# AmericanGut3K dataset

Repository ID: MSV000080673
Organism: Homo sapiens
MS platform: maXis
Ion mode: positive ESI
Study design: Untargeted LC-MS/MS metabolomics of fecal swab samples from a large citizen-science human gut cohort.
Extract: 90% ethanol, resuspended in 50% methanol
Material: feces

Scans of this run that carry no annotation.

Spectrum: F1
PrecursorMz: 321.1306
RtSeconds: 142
mz: [261.1290, 319.1358, 321.1349]
I: [7.1, 100.0, 15.9]

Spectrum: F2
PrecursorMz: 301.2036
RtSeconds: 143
mz: [89.0586, 133.0853, 177.1115, 283.1748, 284.1783]
I: [19.6, 22.7, 12.0, 100.0, 11.9]

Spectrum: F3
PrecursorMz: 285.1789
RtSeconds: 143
mz: [89.0587, 90.0621, 107.0718, 133.0847, 134.0898, 177.1104, 178.1152, 195.1204, 283.1741, 285.1796]
I: [100.0, 21.1, 4.7, 70.1, 21.4, 24.4, 8.2, 8.7, 46.8, 8.6]

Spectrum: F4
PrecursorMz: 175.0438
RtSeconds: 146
mz: [98.0103, 102.9974, 126.0461, 132.0971, 133.0358, 136.0189, 142.0392, 146.0402, 155.0465, 175.0443]
I: [5.7, 5.5, 9.6, 6.2, 18.1, 5.3, 21.5, 38.5, 40.5, 100.0]

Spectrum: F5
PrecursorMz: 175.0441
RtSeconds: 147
mz: [91.0236, 98.0127, 119.0789, 126.0425, 142.0375, 146.0398, 155.0457, 175.0442]
I: [10.2, 10.7, 8.3, 8.9, 8.6, 38.3, 39.9, 100.0]

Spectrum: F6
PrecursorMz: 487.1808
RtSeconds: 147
mz: [188.1006, 235.1052, 297.0714, 349.1817, 350.1958, 383.2334, 393.2071, 394.2067, 409.1756, 487.1821]
I: [13.7, 13.7, 12.8, 20.5, 10.8, 12.2, 100.0, 24.5, 17.1, 88.0]

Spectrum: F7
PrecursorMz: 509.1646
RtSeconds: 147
mz: [165.0686, 177.1146, 181.1227, 195.0624, 293.1452, 326.0192, 327.2000, 413.2681, 507.2552, 509.1665]
I: [5.0, 4.7, 4.7, 5.2, 5.5, 5.8, 8.8, 6.8, 5.6, 100.0]

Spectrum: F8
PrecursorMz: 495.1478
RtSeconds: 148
mz: [183.0850, 230.1104, 300.1601, 309.0614, 375.1982, 377.1935, 435.0357, 493.1406, 493.1752, 495.1460]
I: [3.7, 3.6, 3.8, 4.1, 14.8, 3.8, 4.6, 4.4, 12.6, 100.0]

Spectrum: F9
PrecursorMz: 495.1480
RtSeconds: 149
mz: [120.0401, 166.1029, 249.1260, 288.8744, 302.1610, 312.1526, 375.1956, 479.2234, 493.1716, 495.1478]
I: [5.9, 7.0, 7.7, 6.4, 5.6, 5.7, 8.1, 12.1, 13.7, 100.0]

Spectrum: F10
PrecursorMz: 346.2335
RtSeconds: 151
mz: [89.0588, 133.0851, 134.0889, 177.1114, 221.1383, 283.1748, 327.2010, 328.2043, 329.2056, 344.2272]
I: [37.9, 40.9, 4.6, 17.8, 4.7, 3.8, 100.0, 28.8, 4.9, 6.8]

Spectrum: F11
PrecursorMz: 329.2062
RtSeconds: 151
mz: [89.0586, 90.0624, 133.0853, 134.0888, 177.1118, 178.1154, 221.1379, 239.1486, 283.1749, 327.2014]
I: [88.4, 6.2, 99.2, 8.7, 40.6, 5.1, 8.4, 6.1, 7.9, 100.0]

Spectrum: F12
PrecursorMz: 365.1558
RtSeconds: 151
mz: [305.1585, 363.1621, 365.1576]
I: [15.7, 100.0, 59.5]

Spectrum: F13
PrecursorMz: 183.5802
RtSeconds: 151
mz: [100.9911, 117.0429, 126.0457, 139.0518, 145.0161, 148.0570, 159.0270, 161.0659, 163.0262, 181.0360]
I: [4.3, 5.5, 23.1, 14.4, 7.8, 30.7, 4.4, 100.0, 14.6, 9.7]

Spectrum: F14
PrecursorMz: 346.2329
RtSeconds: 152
mz: [89.0589, 133.0852, 177.1116, 221.1386, 327.2014, 328.2046, 329.2063, 344.2284]
I: [23.9, 30.5, 14.0, 4.6, 100.0, 22.4, 4.4, 8.0]

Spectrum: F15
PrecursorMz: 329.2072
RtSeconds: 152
mz: [89.0586, 90.0617, 133.0852, 134.0892, 177.1116, 178.1148, 221.1384, 239.1493, 283.1755, 327.2013]
I: [97.5, 6.8, 100.0, 11.1, 40.7, 6.2, 7.6, 6.5, 9.5, 93.9]

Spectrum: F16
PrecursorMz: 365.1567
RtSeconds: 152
mz: [305.1566, 363.1626, 365.1604]
I: [11.8, 100.0, 13.0]

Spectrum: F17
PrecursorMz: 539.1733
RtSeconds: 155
mz: [153.0322, 182.1060, 398.0743, 437.2385, 491.0856, 498.5054, 523.2510, 537.2331, 537.6588, 539.1718]
I: [6.5, 6.0, 7.0, 6.7, 6.2, 6.2, 18.5, 6.7, 7.2, 100.0]

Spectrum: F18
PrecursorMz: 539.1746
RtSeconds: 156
mz: [87.0445, 133.0874, 204.1013, 241.0371, 430.1559, 437.2307, 459.2076, 519.0004, 523.2527, 539.1763]
I: [15.1, 16.3, 14.1, 15.4, 12.8, 13.8, 23.1, 15.4, 26.9, 100.0]

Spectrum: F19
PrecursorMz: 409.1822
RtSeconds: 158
mz: [203.1141, 277.1139, 281.1580, 343.1407, 359.2483, 361.1587, 364.2503, 400.6536, 407.1871, 409.1835]
I: [1.3, 1.5, 1.4, 2.6, 1.6, 1.9, 1.4, 1.2, 15.3, 100.0]

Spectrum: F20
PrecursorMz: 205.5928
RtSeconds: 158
mz: [126.0440, 145.0188, 148.0562, 159.0456, 161.0645, 163.0278, 181.0439, 183.0766, 189.0443, 196.0841]
I: [6.6, 6.5, 18.6, 5.3, 45.1, 24.6, 8.4, 100.0, 8.2, 8.6]

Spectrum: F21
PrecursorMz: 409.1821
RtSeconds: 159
mz: [189.0439, 251.0773, 257.2017, 277.0959, 293.1246, 339.2195, 349.1855, 363.1065, 407.1881, 409.1828]
I: [1.3, 0.9, 1.0, 1.9, 0.9, 1.2, 2.5, 1.1, 27.0, 100.0]

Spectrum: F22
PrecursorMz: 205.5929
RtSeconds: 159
mz: [126.0425, 133.0726, 139.0509, 145.0188, 159.0375, 161.0648, 163.0284, 181.0378, 183.0777, 189.0425]
I: [7.7, 5.6, 20.3, 11.0, 5.1, 66.0, 53.6, 13.1, 100.0, 12.1]

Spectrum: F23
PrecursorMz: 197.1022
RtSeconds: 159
mz: [121.0371, 146.0339, 153.0188, 153.0900, 165.0623, 175.0129, 175.0869, 191.0761, 192.0786, 197.1021]
I: [4.3, 3.1, 3.5, 3.2, 4.6, 4.5, 18.3, 6.4, 9.7, 100.0]

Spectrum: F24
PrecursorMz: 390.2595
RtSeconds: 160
mz: [89.0587, 133.0851, 177.1116, 221.1382, 283.1750, 327.2010, 371.2273, 372.2307, 373.2336, 388.2538]
I: [36.0, 37.6, 18.7, 4.7, 3.4, 3.4, 100.0, 24.5, 4.7, 16.1]

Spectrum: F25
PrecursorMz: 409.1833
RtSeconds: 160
mz: [349.1825, 407.1885, 409.1853]
I: [9.5, 100.0, 11.2]

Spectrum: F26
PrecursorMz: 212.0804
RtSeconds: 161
mz: [126.0444, 127.0004, 139.0502, 145.0183, 148.0558, 155.0461, 161.0638, 183.0770, 190.0693, 212.0811]
I: [3.8, 3.0, 8.3, 3.6, 5.2, 6.4, 30.7, 22.6, 5.9, 100.0]

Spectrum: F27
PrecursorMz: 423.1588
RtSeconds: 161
mz: [305.1564, 363.1617, 421.1686, 423.1585]
I: [3.1, 18.0, 100.0, 45.5]

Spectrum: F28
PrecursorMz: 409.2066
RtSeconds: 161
mz: [349.1837, 407.1892]
I: [10.4, 100.0]

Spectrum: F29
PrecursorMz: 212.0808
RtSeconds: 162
mz: [101.8494, 126.0436, 138.0539, 160.0640, 161.0647, 168.0525, 183.0794, 189.0423, 207.0603, 212.0805]
I: [4.5, 9.6, 9.7, 4.3, 19.5, 9.8, 31.6, 4.6, 8.8, 100.0]

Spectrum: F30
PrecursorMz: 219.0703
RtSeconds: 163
mz: [126.0437, 133.0330, 146.0390, 155.0456, 161.0655, 166.0834, 168.0542, 190.0682, 195.0439, 219.0690]
I: [3.4, 5.4, 8.5, 4.8, 16.7, 5.2, 12.4, 37.5, 4.1, 100.0]

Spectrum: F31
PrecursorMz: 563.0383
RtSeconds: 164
mz: [293.0139, 294.0111, 295.0114, 311.0269, 415.2547, 481.2587, 482.2614, 549.2698]
I: [100.0, 11.5, 9.5, 7.8, 3.3, 9.1, 4.1, 14.2]

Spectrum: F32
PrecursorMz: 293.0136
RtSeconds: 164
mz: [121.0296, 151.1231, 152.9461, 164.1086, 184.0412, 196.0872, 232.0632, 240.1158, 250.0818, 293.0159]
I: [6.4, 7.6, 6.8, 7.2, 10.3, 7.8, 8.0, 6.8, 6.8, 100.0]

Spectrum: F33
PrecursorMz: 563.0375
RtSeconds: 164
mz: [135.0201, 287.3328, 293.0124, 294.0163, 295.0096, 316.1140, 481.2642, 527.2721, 542.1655, 549.2683]
I: [8.6, 3.0, 100.0, 16.8, 8.0, 3.4, 6.8, 3.5, 3.4, 24.2]

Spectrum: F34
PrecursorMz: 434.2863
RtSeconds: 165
mz: [89.0588, 133.0853, 177.1117, 221.1379, 327.2014, 371.2277, 415.2541, 416.2574, 417.2592, 432.2805]
I: [28.0, 34.9, 20.4, 6.4, 3.5, 3.8, 100.0, 24.9, 5.1, 35.2]

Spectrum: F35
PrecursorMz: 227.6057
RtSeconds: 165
mz: [126.0421, 145.0168, 161.0631, 163.0265, 181.0370, 183.0782, 189.0415, 205.0906, 207.0523, 225.0667]
I: [9.7, 12.7, 47.3, 24.0, 15.3, 65.8, 23.9, 100.0, 50.0, 11.3]

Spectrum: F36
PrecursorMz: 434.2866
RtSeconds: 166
mz: [89.0589, 133.0852, 177.1116, 221.1377, 327.2006, 371.2285, 415.2539, 416.2574, 417.2598, 432.2804]
I: [30.9, 36.5, 20.9, 7.7, 3.4, 3.6, 100.0, 26.1, 5.5, 34.9]

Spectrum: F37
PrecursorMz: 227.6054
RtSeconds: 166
mz: [139.0520, 145.0188, 148.0555, 161.0660, 163.0264, 181.0366, 183.0771, 189.0432, 205.0923, 207.0543]
I: [22.1, 14.8, 16.5, 80.4, 20.5, 12.9, 46.6, 20.6, 100.0, 44.8]

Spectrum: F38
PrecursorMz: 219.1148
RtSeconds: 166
mz: [89.0594, 144.0701, 147.0498, 165.0601, 175.0968, 191.0781, 193.0664, 198.1028, 217.0872, 219.1163]
I: [8.8, 6.4, 7.9, 6.8, 5.6, 12.1, 5.6, 8.6, 8.5, 100.0]

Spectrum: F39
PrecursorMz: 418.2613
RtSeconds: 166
mz: [89.0586, 90.0623, 133.0851, 134.0887, 177.1114, 178.1153, 221.1373, 222.1414, 415.2532, 416.2563]
I: [95.1, 21.1, 93.8, 37.0, 44.6, 26.9, 7.3, 10.1, 13.8, 100.0]

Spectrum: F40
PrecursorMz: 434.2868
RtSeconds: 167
mz: [89.0588, 133.0853, 177.1119, 221.1379, 327.2012, 371.2283, 415.2538, 416.2570, 417.2596, 432.2803]
I: [28.9, 34.4, 20.0, 7.0, 3.2, 3.9, 100.0, 25.8, 5.5, 36.1]

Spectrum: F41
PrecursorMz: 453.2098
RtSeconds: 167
mz: [393.2089, 451.2149, 453.2112]
I: [11.0, 100.0, 20.6]

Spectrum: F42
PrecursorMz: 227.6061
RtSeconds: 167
mz: [89.0586, 145.0184, 152.0586, 161.0645, 163.0275, 181.0383, 183.0768, 189.0414, 205.0907, 207.0546]
I: [10.4, 17.5, 14.1, 39.5, 37.2, 28.9, 68.7, 11.3, 100.0, 47.7]

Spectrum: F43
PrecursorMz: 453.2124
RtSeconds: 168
mz: [393.2096, 451.2149, 453.2152]
I: [11.5, 100.0, 8.6]

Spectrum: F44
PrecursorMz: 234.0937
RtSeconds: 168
mz: [126.0407, 139.0520, 146.0438, 147.0351, 161.0645, 168.0522, 183.0800, 196.0866, 205.0910, 234.0931]
I: [6.1, 15.4, 4.8, 4.9, 16.6, 4.5, 10.9, 7.7, 18.7, 100.0]

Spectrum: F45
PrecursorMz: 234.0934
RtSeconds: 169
mz: [103.0377, 139.0507, 148.0573, 161.0611, 163.0258, 175.0784, 181.0407, 183.0784, 205.0906, 234.0948]
I: [4.0, 22.9, 4.1, 14.0, 7.6, 3.9, 4.4, 17.1, 19.2, 100.0]

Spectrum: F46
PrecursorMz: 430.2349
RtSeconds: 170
mz: [89.0587, 103.0376, 131.0691, 133.0850, 175.0952, 177.1118, 221.1376, 371.2253, 415.2533, 416.2546]
I: [34.8, 15.2, 3.3, 44.7, 3.3, 21.6, 6.2, 3.1, 100.0, 10.5]

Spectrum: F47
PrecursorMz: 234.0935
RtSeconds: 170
mz: [113.9838, 139.0486, 146.0403, 161.0646, 174.0736, 183.0797, 196.0827, 205.0955, 207.0527, 234.0908]
I: [7.3, 11.1, 13.5, 22.4, 13.1, 19.4, 11.1, 20.6, 11.9, 100.0]

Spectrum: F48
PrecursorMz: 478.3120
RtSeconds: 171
mz: [89.0587, 133.0852, 177.1114, 221.1379, 265.1642, 459.2797, 460.2835, 461.2849, 476.3065, 478.3118]
I: [29.9, 37.0, 21.0, 7.2, 4.6, 100.0, 24.0, 4.8, 57.5, 3.2]

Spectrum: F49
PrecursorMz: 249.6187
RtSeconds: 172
mz: [139.0515, 145.0170, 161.0650, 163.0287, 183.0779, 205.0909, 207.0564, 218.0986, 227.1050, 233.0690]
I: [15.4, 20.4, 18.6, 17.1, 27.6, 38.4, 43.0, 13.3, 100.0, 31.1]

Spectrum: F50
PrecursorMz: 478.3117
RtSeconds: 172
mz: [89.0587, 133.0853, 177.1115, 221.1377, 265.1638, 415.2537, 459.2799, 460.2831, 461.2859, 476.3065]
I: [31.8, 37.7, 21.7, 7.5, 4.2, 3.6, 100.0, 25.0, 5.1, 60.1]

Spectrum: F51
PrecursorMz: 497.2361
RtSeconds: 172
mz: [178.0547, 217.1062, 277.0850, 366.1494, 437.2387, 452.2778, 453.2062, 480.2309, 495.2436, 497.2361]
I: [0.9, 0.8, 0.7, 0.7, 1.9, 0.7, 0.9, 0.9, 17.0, 100.0]

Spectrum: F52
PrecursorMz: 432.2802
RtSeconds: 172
mz: [89.0582, 133.0842, 177.1102, 221.1347, 309.1930, 415.2510, 416.2595, 417.2552, 430.2791, 432.2814]
I: [37.0, 25.3, 20.5, 9.3, 4.8, 100.0, 16.3, 3.7, 4.8, 45.6]

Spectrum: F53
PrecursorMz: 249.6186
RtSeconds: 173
mz: [139.0512, 161.0640, 163.0270, 181.0363, 183.0798, 189.0419, 205.0901, 207.0530, 227.1044, 233.0688]
I: [10.5, 26.6, 17.0, 17.5, 19.2, 18.0, 24.9, 40.5, 100.0, 13.6]

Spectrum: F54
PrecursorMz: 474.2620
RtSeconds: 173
mz: [89.0587, 103.0377, 133.0852, 177.1116, 221.1381, 265.1639, 415.2542, 459.2799, 460.2835]
I: [34.5, 3.2, 38.5, 18.4, 6.5, 3.4, 3.1, 100.0, 13.9]

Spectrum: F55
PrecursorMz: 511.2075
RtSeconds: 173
mz: [87.0465, 137.0481, 189.0425, 207.0554, 233.0690, 251.0786, 303.1090, 409.1319, 469.1768, 511.2117]
I: [3.6, 3.3, 3.2, 7.1, 7.3, 9.5, 4.9, 3.5, 5.0, 100.0]

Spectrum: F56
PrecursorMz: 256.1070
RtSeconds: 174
mz: [138.0326, 139.0500, 146.0404, 161.0654, 174.0753, 181.0639, 183.0768, 205.0931, 227.1048, 256.1078]
I: [6.4, 7.2, 4.7, 11.6, 5.0, 6.7, 11.3, 6.5, 11.7, 100.0]

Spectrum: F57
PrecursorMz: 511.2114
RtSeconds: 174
mz: [207.0535, 251.0791, 277.0938, 393.2078, 451.2152, 452.2191, 508.6552, 509.2209, 511.2138]
I: [3.6, 5.0, 4.3, 8.6, 21.5, 9.3, 3.0, 100.0, 82.8]

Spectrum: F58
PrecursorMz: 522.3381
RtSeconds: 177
mz: [89.0586, 133.0853, 177.1118, 221.1377, 265.1635, 503.3060, 504.3096, 505.3107, 520.3329, 522.3379]
I: [29.5, 35.9, 20.0, 7.4, 4.3, 100.0, 22.8, 5.2, 93.5, 5.0]

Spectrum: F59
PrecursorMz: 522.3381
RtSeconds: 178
mz: [89.0587, 133.0852, 177.1115, 221.1382, 265.1638, 503.3065, 504.3101, 505.3120, 520.3329, 522.3394]
I: [35.6, 39.3, 20.8, 7.9, 4.5, 100.0, 24.5, 4.9, 97.0, 5.8]

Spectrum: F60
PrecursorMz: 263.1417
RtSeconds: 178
mz: [144.0695, 148.0576, 166.0845, 188.0959, 191.0760, 217.0888, 219.0788, 219.1171, 241.1360, 263.1400]
I: [11.2, 6.6, 14.0, 6.1, 7.4, 13.9, 6.1, 7.9, 12.6, 100.0]

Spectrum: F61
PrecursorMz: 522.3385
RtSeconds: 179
mz: [89.0588, 133.0853, 177.1118, 221.1379, 265.1641, 503.3066, 504.3103, 505.3112, 520.3333, 522.3375]
I: [47.8, 51.3, 22.2, 7.8, 4.2, 100.0, 23.6, 5.9, 91.9, 4.7]

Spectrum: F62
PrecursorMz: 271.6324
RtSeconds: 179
mz: [145.0184, 161.0631, 183.0761, 189.0433, 207.0540, 218.0992, 227.1048, 233.0676, 249.1175, 251.0794]
I: [19.8, 36.1, 38.6, 24.4, 56.8, 20.2, 40.4, 42.7, 100.0, 57.5]

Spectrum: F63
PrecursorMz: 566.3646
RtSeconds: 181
mz: [89.0589, 133.0853, 177.1115, 221.1375, 547.3331, 548.3359, 549.3380, 564.3596, 566.3654]
I: [35.0, 37.8, 14.6, 3.8, 64.8, 15.2, 3.9, 100.0, 6.0]

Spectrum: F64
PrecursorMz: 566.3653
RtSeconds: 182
mz: [89.0589, 133.0854, 177.1119, 221.1377, 265.1639, 547.3328, 548.3365, 549.3391, 564.3596, 566.3658]
I: [31.2, 32.4, 15.7, 4.9, 3.2, 70.7, 17.5, 4.3, 100.0, 6.7]

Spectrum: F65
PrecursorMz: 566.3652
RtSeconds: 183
mz: [89.0587, 133.0853, 177.1116, 221.1374, 265.1639, 547.3325, 548.3354, 549.3385, 564.3593, 566.3647]
I: [25.8, 27.9, 14.2, 5.3, 3.5, 68.1, 17.5, 4.2, 100.0, 6.5]

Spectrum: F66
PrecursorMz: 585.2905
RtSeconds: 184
mz: [525.2874, 526.2924, 583.2939, 585.2930]
I: [13.6, 3.7, 100.0, 17.4]

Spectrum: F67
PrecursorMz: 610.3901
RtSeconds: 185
mz: [89.0588, 133.0853, 177.1118, 221.1378, 591.3586, 592.3616, 593.3657, 608.3854, 610.3887]
I: [26.3, 27.8, 9.9, 3.0, 43.1, 12.6, 3.0, 100.0, 6.6]

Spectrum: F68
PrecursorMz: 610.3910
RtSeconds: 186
mz: [89.0589, 133.0853, 177.1118, 221.1377, 591.3594, 592.3620, 608.3859, 610.3905]
I: [22.0, 25.1, 11.2, 3.7, 47.0, 13.4, 100.0, 7.5]

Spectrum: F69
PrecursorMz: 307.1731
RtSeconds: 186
mz: [89.0580, 133.0838, 144.0741, 166.0898, 177.1109, 181.0643, 188.1007, 191.0758, 217.0941, 235.1039]
I: [100.0, 43.3, 48.3, 84.4, 17.0, 19.2, 22.6, 21.4, 16.0, 19.3]

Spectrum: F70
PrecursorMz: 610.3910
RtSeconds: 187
mz: [89.0588, 133.0853, 177.1117, 221.1375, 591.3589, 592.3621, 593.3654, 608.3857, 610.3901]
I: [21.2, 24.7, 12.5, 4.0, 48.4, 14.2, 3.3, 100.0, 7.6]

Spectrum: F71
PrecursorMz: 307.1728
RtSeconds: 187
mz: [89.0588, 90.0618, 133.0850, 144.0749, 166.0882, 177.1113, 188.1006, 193.0665, 210.1118, 307.1685]
I: [51.6, 10.8, 22.7, 18.5, 22.3, 10.1, 8.0, 7.9, 6.2, 100.0]

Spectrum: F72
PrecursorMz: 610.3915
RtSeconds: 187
mz: [89.0587, 133.0853, 177.1116, 221.1376, 591.3596, 592.3612, 608.3859, 610.3918]
I: [21.6, 24.1, 10.5, 3.8, 46.6, 14.1, 100.0, 7.9]

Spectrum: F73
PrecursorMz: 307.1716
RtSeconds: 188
mz: [89.0590, 133.0840, 144.0754, 166.0856, 177.1108, 191.0790, 193.0707, 221.1350, 232.1254, 307.1691]
I: [76.7, 24.1, 25.8, 23.1, 20.2, 13.4, 12.7, 12.5, 16.1, 100.0]

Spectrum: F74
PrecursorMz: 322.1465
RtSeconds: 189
mz: [89.0582, 136.0758, 146.0413, 161.0638, 168.0562, 207.0545, 225.0873, 251.0812, 271.1330, 322.1476]
I: [14.8, 10.1, 12.2, 7.2, 12.9, 11.9, 8.2, 12.1, 6.9, 100.0]

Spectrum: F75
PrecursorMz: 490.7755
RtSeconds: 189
mz: [89.0607, 133.0843, 135.0186, 153.0304, 363.1847, 473.2951, 480.7179, 482.2622, 482.7666, 483.2643]
I: [50.0, 57.1, 20.7, 34.4, 20.5, 26.3, 20.0, 100.0, 49.0, 20.0]

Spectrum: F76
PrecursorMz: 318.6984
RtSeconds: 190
mz: [80.0535, 89.0586, 102.0668, 124.0807, 133.0853, 146.0929, 155.0980, 177.1118, 199.1270, 221.1381]
I: [13.9, 99.4, 22.6, 24.0, 100.0, 10.9, 23.1, 43.1, 6.7, 8.9]

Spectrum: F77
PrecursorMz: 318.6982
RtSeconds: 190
mz: [80.0537, 87.0425, 89.0587, 102.0670, 124.0800, 133.0858, 146.0933, 155.0993, 177.1116, 199.1243]
I: [19.4, 7.4, 100.0, 25.9, 24.5, 91.3, 10.3, 24.0, 42.6, 7.5]

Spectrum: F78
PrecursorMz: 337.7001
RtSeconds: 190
mz: [89.0585, 133.0854, 144.0763, 166.0896, 177.1135, 188.1039, 210.1162, 233.0706, 315.1574, 329.1907]
I: [100.0, 68.3, 71.6, 69.2, 33.2, 44.2, 34.7, 32.8, 56.2, 29.9]

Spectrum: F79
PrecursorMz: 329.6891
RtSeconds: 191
mz: [89.0587, 90.0630, 133.0848, 144.0770, 166.0898, 175.0964, 177.1099, 188.1020, 217.1028, 221.1409]
I: [100.0, 6.4, 55.0, 28.9, 58.0, 6.2, 20.1, 25.7, 7.3, 7.8]

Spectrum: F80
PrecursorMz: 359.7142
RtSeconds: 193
mz: [89.0590, 133.0853, 144.0766, 166.0889, 177.1130, 188.1037, 210.1176, 232.1302, 340.7105, 351.2032]
I: [100.0, 90.7, 31.6, 46.8, 35.7, 47.3, 21.1, 14.7, 14.8, 49.4]

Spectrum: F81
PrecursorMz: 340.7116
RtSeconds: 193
mz: [80.0540, 89.0588, 102.0669, 124.0802, 133.0855, 146.0947, 155.0987, 177.1120, 199.1254, 221.1385]
I: [20.5, 98.2, 23.8, 22.4, 100.0, 12.0, 26.8, 46.4, 6.9, 11.1]

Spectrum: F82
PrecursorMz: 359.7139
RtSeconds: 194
mz: [89.0584, 133.0857, 144.0770, 166.0898, 177.1118, 188.1029, 210.1161, 232.1292, 351.1998, 351.7014]
I: [100.0, 82.3, 38.3, 55.2, 37.7, 39.8, 28.4, 16.8, 32.8, 16.5]

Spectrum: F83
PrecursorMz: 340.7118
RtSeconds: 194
mz: [80.0534, 89.0587, 102.0667, 124.0802, 133.0852, 146.0935, 155.0986, 177.1114, 199.1253, 221.1379]
I: [14.3, 100.0, 23.1, 21.1, 92.1, 12.6, 28.6, 46.3, 8.2, 8.3]

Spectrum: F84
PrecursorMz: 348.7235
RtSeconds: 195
mz: [89.0586, 102.0670, 124.0802, 133.0852, 155.0992, 166.0909, 177.1124, 199.1263, 221.1385, 340.2101]
I: [100.0, 14.3, 14.6, 98.7, 31.8, 12.0, 71.4, 18.6, 20.8, 25.1]

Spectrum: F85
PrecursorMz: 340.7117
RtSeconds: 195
mz: [80.0539, 89.0589, 102.0669, 124.0813, 133.0851, 146.0930, 155.0993, 177.1116, 199.1265, 221.1385]
I: [18.7, 100.0, 22.0, 19.9, 92.8, 10.1, 23.1, 46.1, 7.3, 11.6]

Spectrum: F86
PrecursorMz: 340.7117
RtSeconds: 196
mz: [80.0540, 89.0588, 102.0667, 124.0801, 133.0857, 146.0936, 155.0980, 177.1122, 199.1241, 221.1394]
I: [14.4, 100.0, 17.4, 18.4, 69.4, 9.3, 21.4, 42.0, 10.2, 8.0]

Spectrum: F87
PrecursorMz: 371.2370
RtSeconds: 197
mz: [80.0537, 89.0587, 102.0664, 124.0800, 133.0852, 155.0984, 177.1117, 199.1261, 221.1381, 362.2249]
I: [8.9, 100.0, 11.9, 11.6, 81.1, 17.2, 55.8, 22.5, 22.0, 13.0]

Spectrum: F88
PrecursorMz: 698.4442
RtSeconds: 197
mz: [89.0585, 133.0849, 177.1118, 679.4091, 680.4133, 696.4373, 698.4431]
I: [19.4, 26.0, 8.5, 28.2, 8.6, 100.0, 6.7]

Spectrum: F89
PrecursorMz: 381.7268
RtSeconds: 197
mz: [89.0588, 133.0853, 144.0768, 166.0906, 177.1115, 188.1030, 210.1165, 232.1292, 362.2237, 373.2153]
I: [100.0, 82.8, 31.6, 45.8, 47.3, 40.3, 26.3, 20.8, 22.3, 46.7]

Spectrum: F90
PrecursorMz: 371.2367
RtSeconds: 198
mz: [80.0541, 89.0586, 102.0670, 124.0798, 133.0850, 155.0994, 177.1116, 199.1250, 221.1386, 362.2245]
I: [9.2, 100.0, 10.2, 11.0, 90.9, 24.3, 57.5, 17.9, 21.8, 14.2]

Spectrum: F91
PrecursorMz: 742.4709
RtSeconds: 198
mz: [89.0588, 133.0852, 177.1119, 723.4371, 724.4409, 740.4644, 742.4716]
I: [22.4, 23.4, 9.1, 20.5, 7.4, 100.0, 9.6]

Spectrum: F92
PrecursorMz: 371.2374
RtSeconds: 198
mz: [89.0589, 124.0807, 133.0851, 155.0989, 166.0890, 177.1114, 199.1259, 221.1377, 243.1520, 362.2226]
I: [100.0, 13.0, 93.9, 24.6, 9.7, 60.4, 21.7, 25.1, 9.4, 17.5]

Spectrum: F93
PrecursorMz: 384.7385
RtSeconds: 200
mz: [80.0537, 87.0425, 89.0586, 102.0665, 124.0806, 133.0853, 155.0986, 177.1117, 199.1254, 221.1362]
I: [16.7, 8.9, 100.0, 21.3, 24.0, 75.0, 29.7, 52.7, 14.9, 13.3]

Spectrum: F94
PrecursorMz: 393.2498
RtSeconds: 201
mz: [80.0538, 89.0588, 102.0675, 133.0852, 155.0982, 177.1119, 199.1251, 221.1384, 243.1503, 384.2368]
I: [7.8, 100.0, 9.5, 94.5, 23.5, 54.2, 19.4, 24.0, 11.6, 18.1]

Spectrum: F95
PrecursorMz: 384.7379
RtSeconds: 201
mz: [80.0547, 89.0587, 102.0673, 124.0799, 133.0856, 146.0944, 155.0997, 177.1116, 199.1241, 221.1375]
I: [11.0, 100.0, 21.6, 15.9, 91.5, 11.6, 24.3, 46.5, 11.9, 11.9]

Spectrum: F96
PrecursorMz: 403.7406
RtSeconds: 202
mz: [89.0587, 133.0856, 144.0763, 166.0901, 177.1117, 188.1035, 210.1167, 221.1391, 384.2371, 395.2267]
I: [100.0, 94.8, 31.2, 41.8, 51.4, 47.2, 21.5, 25.8, 41.3, 53.1]

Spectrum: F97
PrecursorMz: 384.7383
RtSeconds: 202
mz: [87.0427, 89.0590, 102.0669, 124.0808, 133.0853, 146.0931, 155.1001, 177.1118, 199.1270, 221.1368]
I: [12.1, 100.0, 20.9, 18.4, 85.4, 11.1, 31.0, 41.2, 8.8, 9.6]

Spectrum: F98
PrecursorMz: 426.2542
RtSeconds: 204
mz: [89.0587, 133.0850, 166.0904, 177.1104, 188.1034, 210.1152, 232.1286, 254.1419, 417.2408, 417.7416]
I: [100.0, 82.6, 32.4, 35.4, 50.5, 30.4, 20.5, 17.8, 54.8, 21.0]

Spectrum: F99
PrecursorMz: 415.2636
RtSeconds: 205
mz: [80.0542, 87.0428, 89.0583, 102.0668, 133.0853, 155.0990, 177.1113, 199.1248, 221.1400, 406.2494]
I: [11.5, 10.8, 100.0, 11.1, 88.3, 20.6, 61.3, 22.6, 28.2, 15.8]

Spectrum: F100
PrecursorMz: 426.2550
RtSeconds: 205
mz: [89.0583, 133.0853, 144.0766, 166.0896, 177.1112, 188.1034, 210.1160, 232.1284, 417.2398, 417.7402]
I: [100.0, 77.2, 24.5, 36.3, 40.9, 39.8, 29.3, 32.1, 57.0, 28.3]
